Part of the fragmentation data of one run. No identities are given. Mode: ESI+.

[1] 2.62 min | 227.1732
mz[98.9676]=162,mz[114.0913]=1000,mz[138.9711]=122,mz[155.0888]=155,mz[156.9733]=140,mz[161.9116]=162
mz[163.1117]=170,mz[183.0778]=166

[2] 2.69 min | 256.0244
mz[90.9420]=183,mz[94.0660]=110,mz[114.0888]=140,mz[122.0035]=146,mz[126.9976]=137,mz[134.9394]=125
mz[135.0527]=134,mz[168.9667]=113,mz[170.0473]=113,mz[179.0421]=137,mz[179.9354]=125,mz[185.9877]=143
mz[195.9779]=152,mz[198.0519]=177,mz[200.0005]=134,mz[211.9855]=125,mz[219.0641]=119,mz[219.1182]=162
mz[234.8525]=128,mz[243.0266]=122,mz[254.0227]=1000,mz[256.0227]=564

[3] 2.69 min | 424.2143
mz[101.1017]=198,mz[112.9935]=478,mz[145.8516]=423,mz[152.0356]=414,mz[160.9180]=342,mz[170.0445]=378
mz[184.8056]=261,mz[184.9761]=387,mz[188.0612]=288,mz[198.0460]=1000,mz[200.8741]=306,mz[216.0529]=694
mz[217.0548]=432,mz[234.0540]=478,mz[235.0752]=432,mz[282.0299]=279,mz[313.1996]=288,mz[328.0167]=333
mz[328.2078]=225,mz[328.6587]=261,mz[341.2286]=306,mz[407.0942]=279

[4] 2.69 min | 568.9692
mz[109.0780]=195,mz[150.9650]=151,mz[151.9448]=216,mz[156.8962]=162,mz[170.9543]=168,mz[181.2138]=151
mz[188.9192]=205,mz[218.0493]=1000,mz[219.0487]=265,mz[230.8920]=173,mz[241.9450]=313,mz[269.1416]=173
mz[297.9824]=162,mz[298.9692]=384,mz[299.9888]=189,mz[302.9053]=238,mz[308.9626]=195,mz[315.9424]=184
mz[317.9443]=211,mz[345.9545]=254,mz[398.9949]=205,mz[463.9431]=222

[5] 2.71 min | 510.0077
mz[120.9921]=52,mz[150.9259]=251,mz[170.9517]=157,mz[254.0270]=1000,mz[255.0303]=257,mz[256.0255]=565
mz[257.0231]=529,mz[258.0298]=136,mz[281.0148]=183,mz[286.8974]=162,mz[330.9431]=199,mz[370.8533]=162
mz[378.7833]=167,mz[378.8607]=162,mz[452.2881]=178,mz[508.2835]=241

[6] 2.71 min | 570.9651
mz[122.9970]=174,mz[137.9291]=133,mz[152.9573]=167,mz[192.8542]=87,mz[209.9763]=178,mz[218.0506]=1000
mz[219.0554]=57,mz[220.1653]=45,mz[221.9764]=30,mz[222.7956]=45,mz[242.8064]=117,mz[279.9581]=99
mz[297.9803]=148,mz[299.9800]=193,mz[307.9769]=167,mz[315.9602]=129,mz[317.9463]=114,mz[335.9586]=87
mz[338.8907]=83,mz[417.1508]=121,mz[451.8946]=57

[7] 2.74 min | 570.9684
mz[78.0511]=210,mz[107.9729]=183,mz[139.0158]=178,mz[152.9523]=155,mz[165.0289]=215,mz[196.1657]=173
mz[216.0267]=187,mz[218.0489]=1000,mz[219.0535]=219,mz[220.0471]=233,mz[245.9737]=160,mz[258.8936]=160
mz[259.9418]=210,mz[297.9794]=452,mz[299.9820]=228,mz[300.8408]=215,mz[310.0199]=215,mz[315.9388]=142
mz[318.3384]=205,mz[403.9318]=192,mz[478.3155]=178,mz[506.3781]=142

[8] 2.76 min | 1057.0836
mz[136.0730]=391,mz[138.0810]=177,mz[139.0040]=219,mz[150.8256]=250,mz[214.8144]=240,mz[455.3788]=151
mz[613.8340]=135,mz[635.0705]=172,mz[646.1783]=193,mz[672.6981]=193,mz[696.6956]=151,mz[724.0776]=146
mz[773.2468]=161,mz[789.9879]=219,mz[843.9700]=141,mz[846.7535]=167,mz[857.0706]=146,mz[877.0021]=271
mz[943.9994]=1000,mz[944.1122]=234,mz[944.1795]=141,mz[944.9987]=547

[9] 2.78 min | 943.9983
mz[95.0123]=191,mz[109.1278]=229,mz[129.0515]=389,mz[291.9150]=389,mz[324.9238]=321,mz[341.9420]=206
mz[389.4709]=290,mz[391.7091]=313,mz[497.9972]=298,mz[498.4971]=267,mz[545.9251]=298,mz[640.2270]=328
mz[678.7616]=198,mz[691.0124]=198,mz[698.7721]=290,mz[743.7957]=351,mz[770.6201]=298,mz[903.6964]=206
mz[922.0009]=214,mz[931.3739]=298,mz[943.9988]=786,mz[944.0096]=1000

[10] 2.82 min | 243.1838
mz[99.0488]=236,mz[100.0497]=212,mz[101.0196]=240,mz[102.0929]=1000,mz[123.1166]=822,mz[126.0485]=192
mz[127.0404]=264,mz[128.1068]=231,mz[131.1059]=183,mz[145.0484]=385,mz[146.0541]=644,mz[147.0414]=202
mz[155.9377]=178,mz[158.0875]=207,mz[162.0763]=192,mz[168.0623]=245,mz[172.1168]=221,mz[174.9879]=240
mz[183.9299]=202,mz[202.1072]=841,mz[203.1171]=240,mz[209.1665]=212

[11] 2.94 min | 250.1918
mz[48.9532]=213,mz[64.0031]=194,mz[91.0519]=164,mz[91.8971]=172,mz[94.0735]=153,mz[96.0880]=198
mz[102.0888]=496,mz[110.0946]=190,mz[113.0948]=194,mz[116.0818]=157,mz[116.1065]=1000,mz[120.0519]=429
mz[122.8688]=172,mz[123.1192]=843,mz[123.1469]=179,mz[124.1229]=179,mz[128.1103]=175,mz[144.9298]=146
mz[149.1241]=175,mz[155.9176]=160,mz[202.0982]=175,mz[212.9250]=149

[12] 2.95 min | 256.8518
mz[85.9206]=177,mz[95.0791]=224,mz[99.0456]=310,mz[101.0194]=235,mz[102.0911]=1000,mz[103.0959]=373
mz[105.0314]=165,mz[115.0676]=196,mz[123.1172]=729,mz[124.1268]=184,mz[128.1054]=310,mz[140.1419]=177
mz[143.0907]=231,mz[145.0478]=561,mz[154.0321]=177,mz[157.0654]=196,mz[162.0735]=184,mz[188.0609]=180
mz[198.1328]=196,mz[202.1057]=369,mz[203.1076]=306,mz[228.1326]=192

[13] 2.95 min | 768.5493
mz[102.0916]=343,mz[128.0990]=255,mz[184.1699]=255,mz[202.1168]=409,mz[224.0253]=255,mz[283.8942]=219
mz[285.1834]=197,mz[314.8002]=343,mz[321.9346]=255,mz[385.2555]=277,mz[386.2915]=219,mz[398.2550]=241
mz[438.8395]=241,mz[467.3493]=255,mz[468.3425]=241,mz[499.9261]=219,mz[559.8187]=212,mz[585.3797]=292
mz[592.6672]=336,mz[605.0775]=204,mz[669.4438]=285,mz[768.5494]=1000

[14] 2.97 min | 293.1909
mz[60.0842]=246,mz[94.0581]=237,mz[99.0434]=174,mz[102.0910]=941,mz[108.0927]=216,mz[123.1175]=886
mz[124.1245]=208,mz[129.1102]=263,mz[138.9804]=203,mz[145.0465]=1000,mz[147.0436]=199,mz[157.1478]=182
mz[162.0786]=233,mz[166.0407]=292,mz[193.0591]=216,mz[193.1366]=250,mz[200.9865]=195,mz[202.0291]=220
mz[202.1046]=720,mz[203.1101]=203,mz[213.0619]=581,mz[228.1240]=208

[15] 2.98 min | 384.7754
mz[80.9006]=260,mz[89.8990]=314,mz[93.0897]=296,mz[102.0896]=1000,mz[103.0924]=237,mz[103.1106]=302
mz[123.1118]=609,mz[162.0710]=225,mz[166.1659]=272,mz[171.0997]=550,mz[176.1084]=225,mz[183.1665]=207
mz[184.1348]=284,mz[185.0434]=177,mz[192.0311]=219,mz[193.0501]=243,mz[202.1078]=379,mz[209.0799]=237
mz[214.7820]=225,mz[228.1236]=527,mz[276.9386]=207,mz[284.1861]=456

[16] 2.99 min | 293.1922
mz[101.0195]=315,mz[103.0945]=303,mz[117.1156]=238,mz[119.0339]=208,mz[123.1161]=196,mz[125.1272]=268
mz[145.0490]=345,mz[159.0397]=250,mz[161.9165]=208,mz[166.0507]=280,mz[167.9873]=286,mz[173.0526]=226
mz[184.0997]=226,mz[193.0533]=274,mz[194.0470]=292,mz[202.1111]=262,mz[203.1112]=238,mz[213.0607]=1000
mz[214.0621]=649,mz[219.9110]=232,mz[223.7975]=310,mz[227.1536]=322

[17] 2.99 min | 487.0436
mz[111.0049]=241,mz[151.0284]=277,mz[173.0513]=217,mz[176.0292]=283,mz[184.0430]=211,mz[193.0615]=289
mz[223.1994]=283,mz[228.9510]=325,mz[237.0073]=259,mz[251.7884]=229,mz[274.9780]=229,mz[275.8467]=337
mz[276.1807]=253,mz[292.9918]=1000,mz[293.8463]=307,mz[293.9961]=295,mz[294.9978]=518,mz[298.1915]=235
mz[302.9844]=524,mz[304.9872]=560,mz[343.1425]=241,mz[410.8407]=235

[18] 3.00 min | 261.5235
mz[99.0441]=337,mz[101.9498]=235,mz[102.0825]=337,mz[102.1026]=42,mz[116.1081]=603,mz[117.1134]=211
mz[121.1036]=277,mz[123.1149]=205,mz[126.0528]=241,mz[143.0931]=283,mz[145.0475]=253,mz[148.9904]=265
mz[156.1041]=301,mz[167.1937]=139,mz[184.1700]=205,mz[199.9214]=187,mz[202.1090]=1000,mz[203.1065]=289
mz[204.1137]=253,mz[227.1297]=42,mz[227.2256]=72

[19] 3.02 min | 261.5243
mz[91.0520]=156,mz[101.0175]=181,mz[102.0912]=321,mz[106.0949]=186,mz[108.0804]=186,mz[116.1079]=544
mz[117.1103]=224,mz[123.1152]=1000,mz[124.1252]=228,mz[128.9453]=156,mz[143.0957]=211,mz[144.1236]=169
mz[144.9036]=181,mz[145.0480]=380,mz[150.9331]=160,mz[156.1266]=198,mz[168.0571]=160,mz[191.9375]=249
mz[202.1080]=354,mz[203.1114]=156,mz[211.1227]=198,mz[231.0309]=165

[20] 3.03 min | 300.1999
mz[95.0084]=132,mz[95.0899]=260,mz[99.0449]=450,mz[102.0931]=462,mz[123.1151]=735,mz[126.0574]=262
mz[140.1415]=308,mz[142.0452]=137,mz[143.0924]=835,mz[144.0649]=225,mz[145.0507]=1000,mz[159.0659]=572
mz[170.0804]=200,mz[184.1689]=218,mz[202.1068]=848,mz[203.1151]=180,mz[209.1300]=132,mz[216.1242]=723
mz[227.1377]=317,mz[228.1239]=190,mz[231.9151]=142,mz[245.1485]=278

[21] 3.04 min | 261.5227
mz[79.0584]=356,mz[95.0705]=288,mz[96.9955]=315,mz[102.0906]=1000,mz[102.1409]=274,mz[116.0627]=397
mz[116.1032]=521,mz[116.1206]=445,mz[118.0805]=349,mz[120.0567]=322,mz[123.1175]=740,mz[123.1360]=377
mz[126.0543]=384,mz[128.1070]=322,mz[143.0932]=411,mz[144.0639]=322,mz[145.0466]=870,mz[167.9333]=267
mz[186.1255]=343,mz[202.1067]=521,mz[208.9277]=267,mz[232.9195]=281

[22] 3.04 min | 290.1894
mz[101.0191]=214,mz[101.9459]=142,mz[102.0920]=191,mz[117.8730]=154,mz[119.9238]=161,mz[123.1165]=341
mz[128.1082]=240,mz[132.9514]=161,mz[140.1067]=146,mz[143.0980]=187,mz[144.0400]=157,mz[145.0506]=1000
mz[162.0763]=169,mz[170.0775]=210,mz[202.1079]=985,mz[202.1396]=157,mz[203.1074]=296,mz[206.9846]=150
mz[227.1389]=172,mz[245.1040]=135,mz[246.9110]=198,mz[257.0936]=142

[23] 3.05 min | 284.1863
mz[49.0466]=129,mz[62.9424]=191,mz[77.9931]=145,mz[95.0821]=132,mz[96.0842]=145,mz[99.0585]=175
mz[101.0265]=172,mz[102.0926]=142,mz[103.0562]=152,mz[123.1167]=264,mz[126.0530]=155,mz[130.9692]=129
mz[134.0829]=201,mz[145.0504]=1000,mz[151.0114]=132,mz[151.1435]=139,mz[171.1025]=139,mz[174.8826]=158
mz[201.0093]=129,mz[202.1068]=766,mz[209.1291]=129,mz[227.1462]=152

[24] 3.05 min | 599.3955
mz[116.1072]=383,mz[128.1059]=342,mz[151.9030]=333,mz[159.0658]=575,mz[160.0580]=442,mz[184.1662]=1000
mz[202.1043]=417,mz[202.1227]=508,mz[216.1222]=558,mz[227.1419]=317,mz[229.1290]=408,mz[239.0065]=392
mz[245.1440]=342,mz[284.1872]=325,mz[285.2039]=450,mz[298.1952]=700,mz[402.2333]=417,mz[420.7231]=325
mz[438.0149]=375,mz[461.5238]=375,mz[500.2872]=308,mz[536.8992]=325

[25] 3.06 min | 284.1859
mz[99.0430]=102,mz[101.0212]=166,mz[102.0880]=92,mz[105.0437]=92,mz[115.0655]=107,mz[123.1158]=350
mz[126.0484]=88,mz[128.1149]=96,mz[135.9283]=90,mz[140.1443]=191,mz[143.0931]=115,mz[145.0506]=478
mz[146.0548]=102,mz[152.0697]=96,mz[162.0711]=94,mz[167.0754]=94,mz[176.1534]=100,mz[182.0988]=88
mz[183.0266]=100,mz[202.1067]=1000,mz[227.1378]=98,mz[243.1473]=98

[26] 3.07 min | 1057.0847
mz[105.0050]=352,mz[107.9645]=385,mz[136.0713]=714,mz[137.0701]=363,mz[154.0791]=450,mz[218.0703]=505
mz[412.0278]=494,mz[415.7611]=385,mz[455.9222]=494,mz[480.6728]=648,mz[489.2107]=483,mz[546.9810]=396
mz[593.8019]=583,mz[661.6960]=385,mz[708.9204]=439,mz[762.2828]=494,mz[853.9498]=396,mz[903.1216]=461
mz[943.9925]=1000,mz[944.0696]=417,mz[944.8884]=374,mz[944.9868]=439

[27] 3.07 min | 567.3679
mz[49.0674]=240,mz[123.1172]=160,mz[145.0499]=345,mz[162.0863]=189,mz[169.1243]=160,mz[172.9532]=138
mz[202.1086]=1000,mz[203.1022]=211,mz[228.1177]=138,mz[304.9138]=156,mz[319.1198]=156,mz[365.7878]=149
mz[368.2739]=160,mz[398.9785]=138,mz[426.0838]=146,mz[438.0854]=178,mz[466.6688]=153,mz[485.2762]=473
mz[485.3469]=156,mz[486.2868]=142,mz[511.2909]=138,mz[567.3663]=273

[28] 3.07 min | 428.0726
mz[60.9187]=206,mz[69.9271]=236,mz[102.0946]=281,mz[123.1170]=658,mz[126.0529]=281,mz[128.0247]=236
mz[128.1081]=226,mz[145.0510]=603,mz[184.0944]=266,mz[184.1294]=618,mz[184.8838]=362,mz[185.1464]=206
mz[197.0481]=221,mz[202.1065]=1000,mz[203.1123]=603,mz[227.1498]=266,mz[284.1827]=522,mz[285.1822]=663
mz[297.6948]=322,mz[312.1997]=292,mz[329.9006]=256,mz[368.2663]=221

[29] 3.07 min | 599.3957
mz[123.1205]=383,mz[142.1163]=409,mz[145.0497]=374,mz[162.0686]=374,mz[167.0034]=400,mz[184.1597]=391
mz[198.1777]=348,mz[198.2001]=461,mz[202.1094]=835,mz[216.1256]=426,mz[217.1321]=365,mz[228.1276]=313
mz[229.7771]=435,mz[230.9340]=322,mz[283.8977]=356,mz[284.1966]=400,mz[333.0569]=443,mz[339.8618]=339
mz[344.6855]=513,mz[485.2853]=626,mz[511.2441]=339,mz[567.3818]=1000

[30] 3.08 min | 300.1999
mz[58.9954]=159,mz[95.0899]=162,mz[99.0436]=244,mz[101.0223]=227,mz[102.0916]=1000,mz[103.0966]=142
mz[105.0703]=122,mz[110.0968]=159,mz[115.0386]=190,mz[123.1178]=594,mz[126.0530]=142,mz[128.1127]=136
mz[137.1634]=145,mz[145.0489]=650,mz[159.0663]=511,mz[161.0669]=125,mz[202.1056]=145,mz[202.1454]=119
mz[216.1228]=116,mz[228.1209]=236,mz[229.1320]=153,mz[298.1987]=125

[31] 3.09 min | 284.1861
mz[53.9633]=131,mz[93.0533]=145,mz[99.0415]=131,mz[102.0912]=342,mz[107.0586]=254,mz[123.1140]=621
mz[126.0798]=160,mz[140.1421]=137,mz[143.0932]=271,mz[144.0615]=336,mz[145.0491]=1000,mz[156.1030]=285
mz[184.0881]=140,mz[185.1032]=151,mz[196.0987]=165,mz[200.0990]=125,mz[202.1051]=632,mz[203.1131]=217
mz[226.0903]=128,mz[228.1191]=348,mz[243.1351]=131,mz[284.1898]=168

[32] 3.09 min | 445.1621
mz[44.9779]=515,mz[111.0071]=525,mz[113.1119]=525,mz[145.0514]=818,mz[154.0506]=535,mz[161.0652]=535
mz[174.0624]=525,mz[200.1046]=535,mz[201.0592]=818,mz[202.1057]=899,mz[239.0866]=515,mz[249.0528]=606
mz[251.0710]=545,mz[267.0598]=556,mz[269.0775]=596,mz[278.1492]=535,mz[285.1762]=556,mz[306.7205]=565
mz[336.0459]=667,mz[382.1350]=808,mz[428.1427]=970,mz[429.1364]=1000

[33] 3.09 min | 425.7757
mz[102.0907]=310,mz[103.0946]=272,mz[107.8984]=342,mz[110.0968]=304,mz[143.0965]=323,mz[145.0484]=1000
mz[146.0535]=291,mz[169.0986]=291,mz[184.1297]=316,mz[201.0743]=272,mz[202.1067]=690,mz[203.1058]=392
mz[227.0699]=297,mz[228.1227]=513,mz[243.1475]=323,mz[245.1490]=285,mz[284.1743]=335,mz[285.1802]=753
mz[311.2020]=279,mz[324.2426]=279,mz[384.7406]=329,mz[385.2326]=297

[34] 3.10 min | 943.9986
mz[107.9749]=604,mz[216.1321]=360,mz[274.7409]=333,mz[326.8534]=117,mz[395.4843]=469,mz[428.2233]=171
mz[432.4181]=306,mz[496.1914]=396,mz[498.4818]=577,mz[550.7306]=153,mz[573.7313]=414,mz[582.7433]=324
mz[621.8290]=396,mz[680.6249]=270,mz[689.7682]=306,mz[692.8453]=234,mz[721.2103]=171,mz[735.0341]=198
mz[804.2125]=45,mz[862.2298]=216,mz[943.9873]=1000

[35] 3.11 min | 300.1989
mz[98.0964]=176,mz[99.0461]=240,mz[101.0226]=196,mz[102.0906]=1000,mz[102.1249]=164,mz[103.0987]=224
mz[115.0402]=256,mz[115.0657]=216,mz[116.9974]=180,mz[123.1156]=516,mz[124.1231]=208,mz[128.0991]=176
mz[128.1150]=244,mz[143.0909]=188,mz[145.0476]=660,mz[159.0620]=164,mz[202.1060]=868,mz[203.1059]=168
mz[204.9025]=184,mz[216.1240]=544,mz[228.9183]=200,mz[246.1299]=176

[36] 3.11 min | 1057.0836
mz[136.0719]=575,mz[137.0759]=305,mz[259.1339]=156,mz[298.2023]=305,mz[300.3370]=156,mz[330.2337]=163
mz[502.8863]=227,mz[620.7227]=227,mz[695.0474]=156,mz[719.5916]=177,mz[741.9301]=234,mz[752.6867]=262
mz[856.7216]=241,mz[890.6413]=206,mz[902.0404]=227,mz[902.2915]=291,mz[943.7275]=284,mz[943.9295]=376
mz[943.9893]=1000,mz[944.9922]=227,mz[945.9850]=213,mz[1054.6844]=206

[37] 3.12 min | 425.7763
mz[93.0726]=264,mz[123.1174]=226,mz[126.0530]=255,mz[126.1268]=221,mz[143.0916]=216,mz[145.0492]=207
mz[156.1057]=245,mz[162.0728]=356,mz[176.9867]=216,mz[184.1337]=534,mz[202.0379]=221,mz[202.1069]=1000
mz[203.1163]=188,mz[217.1985]=202,mz[243.1383]=216,mz[245.1421]=216,mz[245.1722]=207,mz[285.1839]=346
mz[322.9860]=264,mz[327.2237]=245,mz[367.2553]=274,mz[371.2021]=197

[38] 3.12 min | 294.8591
mz[97.1034]=259,mz[99.0492]=259,mz[100.0478]=274,mz[115.0394]=249,mz[123.1142]=523,mz[124.1120]=365
mz[126.0553]=228,mz[128.1032]=223,mz[145.0480]=1000,mz[159.0635]=371,mz[162.0738]=208,mz[166.1585]=203
mz[184.0988]=254,mz[202.1051]=721,mz[216.1249]=924,mz[227.1358]=442,mz[228.1300]=234,mz[237.0905]=228
mz[245.1442]=350,mz[251.0566]=279,mz[271.1699]=228,mz[279.0430]=244

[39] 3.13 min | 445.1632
mz[102.0917]=602,mz[106.0724]=371,mz[123.0088]=427,mz[123.1202]=602,mz[126.0530]=539,mz[175.0736]=406
mz[184.1636]=371,mz[187.0918]=378,mz[195.0837]=357,mz[201.0574]=357,mz[201.0771]=413,mz[202.1099]=665
mz[223.0823]=357,mz[225.0620]=399,mz[239.0866]=350,mz[240.0786]=518,mz[269.0787]=518,mz[291.0961]=392
mz[321.0801]=455,mz[340.0896]=378,mz[428.1350]=1000,mz[429.1330]=441

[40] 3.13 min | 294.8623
mz[56.9752]=169,mz[91.0521]=215,mz[93.0668]=158,mz[95.0920]=177,mz[99.0439]=177,mz[102.0929]=1000
mz[115.0400]=365,mz[115.0635]=161,mz[123.1163]=292,mz[126.0581]=327,mz[143.0932]=354,mz[145.0471]=492
mz[159.0619]=300,mz[166.1712]=250,mz[185.0924]=173,mz[202.1086]=935,mz[203.1054]=304,mz[216.1223]=308
mz[216.1467]=212,mz[228.1209]=346,mz[242.1740]=200,mz[245.1472]=327

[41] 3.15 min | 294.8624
mz[99.0466]=315,mz[101.0236]=300,mz[102.0913]=1000,mz[115.0357]=318,mz[115.0660]=202,mz[123.1172]=697
mz[128.1175]=206,mz[140.9868]=172,mz[143.0884]=221,mz[145.0490]=727,mz[156.1032]=243,mz[156.8238]=236
mz[159.0667]=603,mz[162.0788]=221,mz[170.0757]=172,mz[184.1296]=176,mz[202.1081]=775,mz[203.1055]=296
mz[216.1272]=251,mz[233.0471]=191,mz[245.1569]=187,mz[250.1679]=236

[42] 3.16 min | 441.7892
mz[75.0767]=279,mz[100.0776]=240,mz[102.0915]=486,mz[115.0549]=240,mz[123.1177]=443,mz[147.0389]=251
mz[149.0513]=273,mz[154.0422]=246,mz[180.0500]=251,mz[187.0709]=492,mz[196.0653]=246,mz[202.1081]=426
mz[209.0647]=246,mz[216.1216]=415,mz[234.1696]=279,mz[255.0712]=312,mz[281.0779]=295,mz[284.1774]=279
mz[332.1545]=301,mz[339.0831]=508,mz[406.3152]=257,mz[428.1311]=1000

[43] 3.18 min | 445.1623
mz[99.0627]=164,mz[121.0664]=176,mz[145.0521]=182,mz[154.0510]=173,mz[173.0527]=179,mz[203.1142]=170
mz[223.0747]=213,mz[265.0915]=182,mz[267.0675]=204,mz[269.0742]=278,mz[279.0593]=250,mz[281.0731]=204
mz[293.0807]=271,mz[293.9895]=167,mz[332.1375]=204,mz[340.1006]=213,mz[360.1343]=176,mz[392.1030]=201
mz[408.8827]=213,mz[411.1331]=231,mz[428.1348]=1000,mz[429.1411]=432

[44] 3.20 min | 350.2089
mz[93.0571]=147,mz[99.0439]=158,mz[102.0931]=391,mz[115.0426]=150,mz[115.0653]=147,mz[123.1164]=346
mz[125.1183]=134,mz[132.9559]=134,mz[134.8791]=142,mz[143.0933]=1000,mz[145.0462]=724,mz[156.0975]=263
mz[159.0631]=306,mz[169.0984]=153,mz[171.0633]=131,mz[202.1083]=777,mz[216.1239]=225,mz[228.0846]=147
mz[228.1268]=166,mz[242.1366]=134,mz[245.1582]=212,mz[284.1996]=129

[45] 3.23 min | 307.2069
mz[44.9859]=162,mz[71.9420]=208,mz[99.0418]=382,mz[102.0906]=191,mz[115.0411]=191,mz[116.1060]=1000
mz[123.1165]=212,mz[124.1252]=158,mz[138.0949]=187,mz[145.0490]=647,mz[146.1087]=162,mz[159.0637]=183
mz[163.1498]=183,mz[165.1081]=208,mz[201.1504]=216,mz[202.0660]=178,mz[203.1170]=291,mz[216.1234]=224
mz[272.1504]=253,mz[284.1780]=245,mz[288.8827]=174,mz[302.1848]=158

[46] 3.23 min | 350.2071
mz[102.0914]=172,mz[115.0421]=176,mz[123.1205]=355,mz[124.1185]=164,mz[143.0953]=590,mz[145.0485]=375
mz[146.0510]=129,mz[156.0959]=258,mz[159.1000]=145,mz[184.0971]=180,mz[188.9299]=168,mz[202.1069]=1000
mz[203.1097]=168,mz[216.1208]=160,mz[227.1358]=141,mz[228.1147]=180,mz[241.1064]=215,mz[244.8884]=160
mz[268.0323]=176,mz[286.9240]=141,mz[303.1648]=137,mz[324.2047]=141

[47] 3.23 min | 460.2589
mz[115.0399]=441,mz[116.1016]=430,mz[123.1116]=398,mz[145.0521]=495,mz[192.9507]=538,mz[197.0502]=484
mz[208.9333]=323,mz[213.0588]=387,mz[220.9631]=387,mz[246.1327]=1000,mz[314.9346]=398,mz[332.2256]=419
mz[357.2168]=387,mz[369.2639]=505,mz[385.8381]=301,mz[406.2869]=333,mz[408.8263]=97

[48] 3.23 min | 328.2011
mz[93.9192]=346,mz[96.0939]=284,mz[102.0946]=383,mz[115.0421]=321,mz[123.1199]=519,mz[124.1252]=259
mz[140.1387]=278,mz[143.0942]=475,mz[144.0686]=426,mz[145.0505]=1000,mz[146.0510]=259,mz[159.0616]=426
mz[202.1065]=858,mz[203.1075]=457,mz[216.1229]=309,mz[217.1191]=253,mz[242.1490]=265,mz[245.1437]=284
mz[245.1601]=512,mz[246.1452]=253,mz[260.9759]=278,mz[285.1803]=309

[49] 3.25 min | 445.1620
mz[98.0604]=137,mz[128.0654]=146,mz[154.0458]=275,mz[159.0773]=157,mz[175.0761]=148,mz[179.0813]=140
mz[187.0743]=207,mz[201.0530]=207,mz[202.0619]=140,mz[224.0867]=138,mz[241.0819]=194,mz[252.0446]=166
mz[253.0832]=253,mz[267.0623]=236,mz[269.0821]=171,mz[293.0850]=331,mz[321.0718]=145,mz[332.1541]=386
mz[410.1397]=183,mz[411.1324]=166,mz[428.1345]=1000,mz[429.1357]=299

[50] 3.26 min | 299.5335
mz[79.9849]=283,mz[99.0445]=295,mz[102.0901]=265,mz[115.0369]=283,mz[117.1093]=265,mz[123.1161]=253
mz[124.1234]=307,mz[131.9802]=253,mz[143.0935]=319,mz[145.0444]=753,mz[159.0602]=271,mz[165.8917]=259
mz[190.0589]=253,mz[196.0068]=259,mz[196.9218]=301,mz[198.1218]=277,mz[198.1835]=265,mz[200.9078]=295
mz[202.1076]=1000,mz[245.1503]=361,mz[260.1536]=367,mz[295.1990]=313

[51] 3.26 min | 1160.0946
mz[47.9846]=215,mz[118.0330]=157,mz[120.9001]=174,mz[123.1184]=194,mz[127.1346]=157,mz[144.9108]=240
mz[154.0842]=165,mz[237.1272]=186,mz[238.1826]=149,mz[239.0896]=1000,mz[240.0966]=169,mz[243.0792]=136
mz[257.1001]=186,mz[413.6538]=141,mz[517.9084]=145,mz[578.1301]=132,mz[755.5995]=141,mz[791.5459]=182
mz[874.6638]=161,mz[899.4058]=145,mz[920.6419]=182,mz[940.9532]=178

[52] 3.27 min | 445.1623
mz[126.0534]=158,mz[154.0531]=455,mz[175.0712]=220,mz[192.0644]=151,mz[201.0568]=176,mz[210.0810]=151
mz[213.0918]=251,mz[219.0264]=187,mz[237.0965]=136,mz[239.0710]=224,mz[259.1029]=149,mz[267.0673]=229
mz[269.0707]=207,mz[289.0554]=135,mz[332.1398]=238,mz[333.1501]=185,mz[336.1224]=140,mz[337.0705]=173
mz[410.1228]=209,mz[411.1215]=236,mz[428.1328]=1000,mz[429.1309]=440

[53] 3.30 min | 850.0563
mz[156.9857]=186,mz[200.2283]=228,mz[220.9305]=172,mz[298.7417]=191,mz[380.0387]=219,mz[432.9473]=172
mz[436.9779]=163,mz[442.8262]=223,mz[451.9445]=349,mz[474.9715]=177,mz[476.7534]=149,mz[495.9513]=200
mz[563.9517]=153,mz[605.9837]=163,mz[661.9620]=153,mz[675.9870]=233,mz[723.1560]=205,mz[768.9628]=149
mz[783.9200]=149,mz[807.9969]=693,mz[808.0043]=1000,mz[809.0062]=158

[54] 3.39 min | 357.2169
mz[88.1059]=208,mz[99.0414]=238,mz[102.0911]=398,mz[108.0824]=221,mz[115.0373]=416,mz[115.0741]=221
mz[123.1139]=502,mz[124.1177]=203,mz[142.9860]=173,mz[143.0917]=520,mz[144.0757]=199,mz[145.0487]=498
mz[146.1207]=186,mz[156.1022]=242,mz[159.0653]=1000,mz[171.0764]=273,mz[174.0780]=199,mz[202.1034]=325
mz[216.1230]=662,mz[218.1199]=216,mz[245.1532]=242,mz[325.2031]=203

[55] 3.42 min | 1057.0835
mz[136.0695]=796,mz[137.0258]=247,mz[138.0763]=327,mz[140.0690]=228,mz[201.9247]=333,mz[299.1136]=167
mz[475.4727]=204,mz[496.8652]=173,mz[504.7712]=191,mz[650.6736]=191,mz[702.8608]=185,mz[705.8241]=173
mz[710.9466]=235,mz[790.0121]=290,mz[812.6212]=154,mz[823.1228]=204,mz[876.9784]=154,mz[923.0588]=222
mz[943.9465]=537,mz[944.0021]=1000,mz[944.9513]=278,mz[946.0017]=191

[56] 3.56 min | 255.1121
mz[68.0935]=189,mz[125.0142]=1000,mz[136.0584]=411,mz[156.0894]=631,mz[166.9984]=495,mz[168.0804]=537
mz[184.1086]=537,mz[197.0531]=347,mz[198.9271]=358,mz[228.0848]=411,mz[234.9583]=442,mz[236.1413]=442
mz[243.1040]=253

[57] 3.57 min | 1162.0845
mz[166.8698]=160,mz[239.1388]=151,mz[241.0686]=1000,mz[242.0666]=189,mz[242.0965]=214,mz[244.2691]=151
mz[311.1387]=134,mz[316.9973]=151,mz[325.2001]=139,mz[467.8307]=181,mz[499.3172]=164,mz[564.9358]=185
mz[701.7690]=172,mz[718.2037]=206,mz[773.0531]=143,mz[898.7312]=202,mz[940.3732]=130,mz[944.0327]=151
mz[944.2773]=210,mz[953.6765]=160,mz[977.9102]=156,mz[1108.1204]=143

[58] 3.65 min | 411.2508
mz[95.9945]=364,mz[96.9916]=122,mz[98.0885]=238,mz[116.1055]=156,mz[119.0688]=156,mz[122.0364]=153
mz[124.0631]=177,mz[139.0392]=160,mz[139.0767]=136,mz[141.1405]=126,mz[152.0486]=269,mz[153.0482]=122
mz[184.0324]=133,mz[195.0639]=1000,mz[196.0665]=156,mz[197.0640]=122,mz[199.1826]=153,mz[212.9601]=170
mz[220.0942]=224,mz[253.0993]=361,mz[309.1477]=163,mz[411.2471]=391

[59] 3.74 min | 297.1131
mz[62.0580]=163,mz[102.0866]=123,mz[103.0743]=117,mz[118.0524]=221,mz[132.9285]=133,mz[133.0758]=1000
mz[134.0756]=120,mz[145.1264]=123,mz[155.9799]=141,mz[164.1045]=117,mz[167.0649]=131,mz[192.0781]=123
mz[200.1496]=125,mz[202.1126]=152,mz[206.9301]=120,mz[212.0694]=120,mz[212.1447]=136,mz[218.1041]=168
mz[236.1106]=136,mz[241.0663]=123,mz[242.0964]=115,mz[269.1100]=248

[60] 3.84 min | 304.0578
mz[117.0662]=259,mz[168.8941]=132,mz[191.9926]=69,mz[195.9844]=103,mz[197.1117]=236,mz[200.1806]=149
mz[215.9389]=287,mz[216.9496]=1000,mz[217.1279]=144,mz[217.9528]=201,mz[218.9589]=241,mz[219.7666]=172
mz[241.1529]=253,mz[244.9813]=103,mz[289.1535]=195,mz[302.2507]=178

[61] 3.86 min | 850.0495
mz[93.0956]=205,mz[128.9499]=253,mz[177.9890]=295,mz[317.9337]=410,mz[337.1597]=223,mz[339.9429]=205
mz[352.6761]=223,mz[375.9876]=217,mz[493.8178]=217,mz[532.7431]=205,mz[596.5994]=265,mz[613.9082]=253
mz[651.8676]=265,mz[672.7086]=235,mz[675.9595]=199,mz[676.9689]=217,mz[690.7249]=205,mz[769.9907]=307
mz[779.8082]=211,mz[807.8173]=235,mz[808.0063]=1000,mz[809.0055]=458

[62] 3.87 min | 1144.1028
mz[65.0424]=208,mz[107.9646]=213,mz[134.9991]=134,mz[156.8488]=167,mz[223.0926]=1000,mz[224.0950]=185
mz[329.8540]=144,mz[420.8907]=153,mz[524.3512]=157,mz[607.1364]=134,mz[631.7897]=162,mz[776.1831]=157
mz[802.2606]=157,mz[808.7340]=162,mz[835.9407]=190,mz[876.8609]=218,mz[943.9473]=194,mz[943.9880]=338
mz[944.9260]=176,mz[944.9828]=181,mz[945.9542]=144,mz[1000.9427]=153

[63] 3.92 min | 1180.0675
mz[72.9449]=165,mz[133.9793]=231,mz[155.0988]=258,mz[176.0479]=264,mz[259.0567]=1000,mz[260.0630]=467
mz[276.9655]=198,mz[466.0031]=220,mz[608.0883]=214,mz[622.7573]=187,mz[747.8672]=165,mz[750.6730]=198
mz[754.6317]=225,mz[766.6696]=198,mz[791.5237]=203,mz[794.2418]=198,mz[843.6350]=214,mz[870.7775]=192
mz[943.9877]=209,mz[944.9934]=170,mz[960.8571]=214,mz[966.9313]=165

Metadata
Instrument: maXis
Sample: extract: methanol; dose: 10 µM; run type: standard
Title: NIH Pharmacologically Active Library
